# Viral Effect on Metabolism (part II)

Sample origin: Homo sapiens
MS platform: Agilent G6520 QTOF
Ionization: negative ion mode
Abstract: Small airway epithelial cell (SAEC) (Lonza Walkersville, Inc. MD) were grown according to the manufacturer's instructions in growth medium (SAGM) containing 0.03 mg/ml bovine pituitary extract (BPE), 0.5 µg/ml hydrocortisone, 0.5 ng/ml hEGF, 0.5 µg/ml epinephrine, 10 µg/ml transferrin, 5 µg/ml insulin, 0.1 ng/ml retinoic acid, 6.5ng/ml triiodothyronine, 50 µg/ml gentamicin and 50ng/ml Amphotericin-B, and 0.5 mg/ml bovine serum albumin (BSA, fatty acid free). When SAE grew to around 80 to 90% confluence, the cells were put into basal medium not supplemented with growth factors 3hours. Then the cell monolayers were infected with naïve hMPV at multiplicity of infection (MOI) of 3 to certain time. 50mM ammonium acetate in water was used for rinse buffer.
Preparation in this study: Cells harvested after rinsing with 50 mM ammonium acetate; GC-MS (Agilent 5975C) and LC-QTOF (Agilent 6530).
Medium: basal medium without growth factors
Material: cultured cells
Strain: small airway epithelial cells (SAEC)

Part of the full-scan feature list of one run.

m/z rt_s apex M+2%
260.108 912 3.1e3 -
609.354 912 2.1e3 -
262.078 912 2.0e3 -
624.402 912 1.8e3 -
286.048 912 1.5e3 -
621.348 912 1.4e3 -
495.275 912 1.3e3 -
275.106 913 2.4e3 -
351.093 913 2.0e3 -
583.348 913 1.8e3 -
361.190 913 1.3e3 -
253.069 914 2.5e3 -
365.229 914 2.5e3 -
339.030 914 1.9e3 -
423.275 914 1.6e3 -
277.056 914 1.5e3 -
383.123 914 1.2e3 -
232.924 915 3.4e3 -
475.300 915 2.3e3 -
516.299 915 1.6e3 -
203.066 916 1.5e3 -
286.100 916 1.3e3 -
202.055 917 3.5e3 -
291.102 917 2.4e3 -
115.077 917 1.7e3 -
513.281 917 1.5e3 -
245.110 917 1.4e3 -
444.246 917 1.4e3 -
351.013 918 3.1e3 -
196.995 918 3.0e3 -
366.989 918 1.8e3 -
445.284 918 1.7e3 -
156.953 918 1.7e3 -
231.096 918 1.7e3 -
624.407 918 1.5e3 -
406.247 918 1.4e3 -
415.273 918 1.3e3 -
463.290 919 2.7e3 -
230.995 919 2.0e3 -
345.086 919 1.6e3 -
490.291 919 1.6e3 -
217.093 919 1.3e3 -
278.153 919 1.3e3 -
253.072 920 2.3e3 -
277.062 920 1.3e3 -
271.027 921 2.7e3 -
375.180 921 1.8e3 -
254.024 921 1.4e3 -
436.278 921 1.3e3 -
230.992 922 2.1e3 -
263.107 922 1.9e3 -
338.972 922 1.4e3 -
215.037 922 1.3e3 -
96.970 923 2.1e3 -
144.067 924 2.5e3 -
78.960 924 2.2e3 -
128.036 924 2.2e3 -
247.986 924 2.1e3 -
418.251 924 1.6e3 -
446.265 924 1.3e3 -
218.068 925 3.7e3 -
262.076 925 1.8e3 -
235.181 925 1.5e3 -
258.924 925 1.5e3 -
170.045 925 1.4e3 -
120.981 925 1.4e3 -
288.975 925 1.4e3 -
592.330 925 1.4e3 -
207.200 925 1.2e3 -
173.041 926 1.8e3 -
130.052 926 1.6e3 -
462.285 926 1.5e3 -
192.019 926 1.4e3 -
419.257 926 1.3e3 -
445.276 927 1.4e3 -
318.148 927 1.3e3 -
495.269 927 1.3e3 -
211.057 928 1.8e3 -
191.056 928 1.8e3 -
271.082 928 1.7e3 -
637.349 928 1.4e3 -
272.148 929 1.4e3 -
404.233 929 1.3e3 -
625.397 929 1.2e3 -
130.993 930 4.1e3 -
477.328 930 1.4e3 -
614.142 931 2.3e3 -
253.070 931 2.1e3 -
173.081 931 1.5e3 -
430.247 931 1.2e3 -
304.170 932 2.0e3 -
635.123 932 1.5e3 -
325.174 932 1.4e3 -
235.180 932 1.3e3 -
359.198 932 1.3e3 -
300.049 933 2.4e3 -
409.279 933 1.3e3 -
187.097 934 3.0e3 -
276.222 935 2.0e3 -
136.983 935 1.5e3 -
170.971 936 1.8e3 -
176.983 936 1.5e3 -
154.993 937 3.7e3 -
152.047 937 3.5e3 -
236.989 938 1.6e3 -
423.279 938 1.4e3 -
354.051 940 2.6e3 -
212.000 940 1.9e3 -
536.068 940 1.5e3 -
474.284 940 1.4e3 -
134.974 940 1.3e3 -
132.029 940 1.3e3 -
211.065 940 1.3e3 -
176.931 940 1.2e3 -
235.179 941 1.5e3 -
227.975 941 1.5e3 -
190.018 942 3.3e3 -
68.051 942 2.4e3 -
271.019 942 1.5e3 -
253.072 944 2.9e3 -
418.251 944 1.6e3 -
225.077 944 1.5e3 -
205.055 945 1.5e3 -
291.103 945 1.5e3 -
378.097 945 1.3e3 -
666.010 946 2.3e3 -
419.274 946 1.4e3 -
351.091 946 1.3e3 -
174.958 947 2.4e3 -
650.039 947 2.2e3 -
302.533 948 3.8e3 -
319.044 948 2.6e3 -
193.984 948 2.4e3 -
515.292 948 1.4e3 -
329.034 948 1.3e3 -
264.040 949 3.6e3 -
249.020 949 3.0e3 -
514.299 949 1.7e3 -
563.067 949 1.7e3 -
230.998 949 1.4e3 -
531.092 950 1.9e3 -
293.180 950 1.4e3 -
156.952 951 1.8e3 -
287.029 951 1.7e3 -
74.025 951 1.4e3 -
198.997 951 1.4e3 -
280.990 951 1.3e3 -
138.981 952 3.0e3 -
171.067 952 2.5e3 -
345.007 952 1.9e3 -
525.074 952 1.6e3 -
325.019 952 1.4e3 -
267.046 952 1.4e3 -
343.018 952 1.2e3 -
237.091 953 1.7e3 -
101.024 953 1.3e3 -
453.020 953 1.3e3 -
583.352 953 1.3e3 -
624.984 954 2.6e3 -
356.990 954 2.3e3 -
78.960 954 2.0e3 -
522.041 954 1.8e3 -
384.989 954 1.8e3 -
535.035 955 3.3e3 -
363.008 955 2.1e3 -
784.149 955 1.9e3 -
405.033 955 1.2e3 -
134.917 956 3.1e3 -
323.037 956 1.7e3 -
684.993 956 1.2e3 -
174.954 957 2.5e3 -
609.009 957 2.3e3 -
271.083 957 1.7e3 -
330.987 957 1.6e3 -
706.989 957 1.3e3 -
271.023 960 1.6e3 -
272.085 960 1.6e3 -
230.994 961 1.3e3 -
447.061 962 3.8e3 -
249.020 962 3.8e3 -
463.035 962 2.7e3 -
423.275 962 1.4e3 -
436.281 962 1.3e3 -
188.938 963 2.0e3 -
291.101 963 1.6e3 -
271.018 963 1.5e3 -
192.070 963 1.4e3 -
490.295 963 1.2e3 -
489.283 964 2.4e3 -
471.265 964 1.3e3 -
517.280 964 1.3e3 -
463.295 965 2.3e3 -
445.288 965 1.6e3 -
227.201 966 2.1e3 -
275.100 966 2.0e3 -
275.103 967 2.3e3 -
404.232 968 1.3e3 -
603.348 968 1.3e3 -
134.047 970 2.5e3 -
405.998 970 1.4e3 -
